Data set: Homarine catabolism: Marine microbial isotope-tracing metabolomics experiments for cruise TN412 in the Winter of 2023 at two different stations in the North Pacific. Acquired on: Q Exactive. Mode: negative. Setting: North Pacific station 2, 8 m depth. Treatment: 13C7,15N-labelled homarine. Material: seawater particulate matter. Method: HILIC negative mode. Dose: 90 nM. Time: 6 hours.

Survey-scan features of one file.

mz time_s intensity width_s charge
135.970 311 6.6e4 29 -
158.035 311 5.7e4 12 -
160.070 311 5.5e4 17 -
135.043 311 4.6e4 25 -
152.082 311 4.4e4 9 -
257.116 311 3.9e4 14 -
158.046 312 1.3e5 12 -
125.071 312 6.0e4 17 -
131.043 312 5.7e4 14 -
147.056 312 4.6e4 12 -
240.100 312 3.9e4 15 -
192.089 313 4.0e4 21 -
94.040 315 8.5e4 19 -
135.050 315 6.0e4 24 -
242.105 316 4.1e4 15 -
74.990 317 5.8e4 16 -
76.003 317 4.4e4 10 -
63.999 318 5.9e4 13 -
272.019 318 4.2e4 40 -
79.956 318 3.8e4 7 -
93.000 319 3.0e5 15 -
61.004 321 7.3e4 22 -
155.036 323 6.6e4 4 -
114.935 323 5.0e4 9 -
187.081 323 4.3e4 10 -
166.062 324 7.6e4 7 -
72.008 324 4.7e4 29 -
82.048 324 4.4e4 24 -
178.073 327 5.1e4 20 -
110.071 327 4.8e4 15 -
107.060 327 4.3e4 14 -
221.155 327 3.9e4 17 -
61.017 328 2.1e5 8 -
357.062 328 7.6e4 23 -
138.019 328 4.8e4 63 -
211.912 328 4.8e4 7 -
147.056 329 6.2e4 23 -
257.116 329 6.0e4 6 -
232.084 329 4.6e4 14 -
176.046 329 4.3e4 8 -
172.051 330 4.4e4 18 -
61.001 331 4.2e5 51 -
178.026 331 6.8e4 27 -
172.957 331 6.3e4 24 -
114.935 331 5.6e4 20 -
215.010 331 5.6e4 32 -
312.012 331 5.5e4 134 -
272.019 331 3.9e4 6 -
249.970 332 1.3e5 64 -
228.089 332 1.1e5 17 -
93.028 332 5.5e4 20 -
152.082 332 4.5e4 20 -
96.019 332 3.8e4 14 -
199.170 333 4.2e4 40 -
61.002 335 1.8e5 3 -
74.024 335 1.3e5 73 -
176.082 335 9.8e4 10 -
207.066 335 7.1e4 28 -
85.040 335 6.4e4 20 -
139.062 335 5.5e4 28 -
160.070 335 4.6e4 16 -
119.043 335 4.4e4 18 -
223.074 336 3.9e4 40 -
176.057 337 5.9e4 25 -
72.008 337 4.9e4 11 -
294.904 337 4.5e4 20 -
175.062 338 3.8e5 11 -
135.067 338 2.7e5 21 -
119.060 338 2.6e5 17 -
89.013 338 2.5e5 33 -
161.083 338 2.5e5 28 -
119.024 338 1.9e5 12 -
135.944 338 1.8e5 110 -
146.035 338 1.7e5 17 -
158.046 338 1.7e5 8 -
148.062 338 1.6e5 11 -
185.083 338 1.6e5 14 -
184.062 338 1.6e5 17 -
201.089 338 1.3e5 11 -
151.062 338 1.2e5 11 -
191.057 338 1.1e5 6 -
166.062 338 1.1e5 8 -
117.020 338 1.0e5 11 -
237.089 338 1.0e5 9 -
146.046 338 8.3e4 26 -
255.100 338 7.7e4 17 -
193.073 338 7.3e4 29 -
119.035 338 7.3e4 24 -
149.035 338 7.1e4 6 -
200.057 338 7.0e4 42 -
199.062 338 6.8e4 19 -
218.105 338 6.7e4 21 -
252.101 338 6.6e4 7 -
164.057 338 6.0e4 20 -
215.094 338 6.0e4 24 -
176.093 338 5.8e4 50 -
192.089 338 5.6e4 15 -
103.029 338 5.6e4 21 -
251.105 338 5.5e4 22 -
197.083 338 5.5e4 11 -
164.065 338 5.2e4 19 -
170.047 338 5.2e4 13 -
158.055 338 4.8e4 16 -
135.019 338 4.5e4 8 -
207.088 338 4.5e4 42 -
220.084 338 4.3e4 11 -
182.047 338 4.3e4 6 -
219.088 338 4.2e4 8 -
86.024 340 4.2e5 73 -
67.029 340 2.6e5 34 -
98.024 340 1.7e5 63 -
84.019 340 1.6e5 4 -
100.039 340 1.6e5 11 -
137.035 340 1.5e5 11 -
94.040 340 1.4e5 9 -
214.081 340 1.3e5 44 -
123.019 340 1.3e5 9 -
137.046 340 1.1e5 7 -
204.089 340 1.1e5 13 -
154.061 340 8.7e4 6 -
72.992 340 7.9e4 6 -
96.044 340 7.5e4 23 -
189.089 340 7.1e4 20 -
115.050 340 7.0e4 8 -
100.003 340 7.0e4 7 -
137.071 340 6.7e4 24 -
112.039 340 6.5e4 27 -
180.077 340 6.3e4 40 -
187.098 340 5.5e4 7 -
134.054 340 5.4e4 31 -
129.031 340 5.3e4 9 -
141.066 340 5.2e4 16 -
122.054 340 4.8e4 15 -
123.030 340 4.5e4 7 -
217.084 340 4.1e4 9 -
168.077 340 4.0e4 7 -
108.032 346 5.0e4 17 -
61.998 347 9.5e4 6 -
61.027 347 7.4e4 70 -
239.140 347 5.0e4 9 -
473.283 347 4.7e4 33 -
61.017 349 3.1e5 13 -
179.057 349 6.8e4 22 -
137.054 349 6.3e4 17 -
61.978 350 6.0e4 7 -
198.078 351 2.6e5 47 -
243.100 351 8.4e4 28 -
63.999 351 8.0e4 33 -
61.004 351 5.6e4 5 -
97.003 351 5.2e4 17 -
61.115 351 1.7e5 44 -
135.030 351 1.0e5 30 -
112.051 351 8.9e4 4 -
96.044 351 5.0e4 5 -
257.116 351 4.9e4 9 -
108.044 351 4.8e4 25 -
256.236 352 1.1e5 52 -
401.899 352 7.0e4 14 -
255.100 352 5.9e4 8 -
99.055 352 4.0e4 5 -
230.105 353 8.6e4 18 -
161.913 353 7.4e4 16 -
222.063 353 6.1e4 10 -
119.048 353 6.0e4 14 -
164.065 353 5.4e4 7 -
172.062 355 3.2e5 13 -
62.984 355 2.8e5 14 -
61.017 355 2.4e5 11 -
187.062 355 2.2e5 16 -
110.043 355 1.6e5 13 -
188.094 355 1.5e5 16 -
114.019 355 1.5e5 17 -
187.073 355 1.2e5 6 -
231.943 355 1.0e5 10 -
96.008 355 9.5e4 10 -
211.074 355 9.5e4 20 -
188.057 355 9.2e4 20 -
227.105 355 9.1e4 19 -
150.030 355 8.4e4 31 -
176.057 355 7.3e4 26 -
224.094 355 7.0e4 63 -
197.083 355 6.5e4 5 -
95.024 356 4.1e5 16 -
90.009 356 3.7e5 16 -
138.066 356 3.6e5 17 -
108.056 356 3.6e5 20 -
146.071 356 3.3e5 36 -
108.019 356 2.8e5 21 -
189.078 356 2.4e5 16 -
116.024 356 2.4e5 18 -
99.019 356 2.3e5 34 -
76.987 356 2.2e5 7 -
69.008 356 1.9e5 10 -
162.078 356 1.7e5 13 -
104.024 356 1.3e5 10 -
84.044 356 1.3e5 33 -
133.059 356 1.2e5 9 -
98.035 356 1.1e5 19 -
164.082 356 1.1e5 12 -
122.071 356 1.1e5 15 -
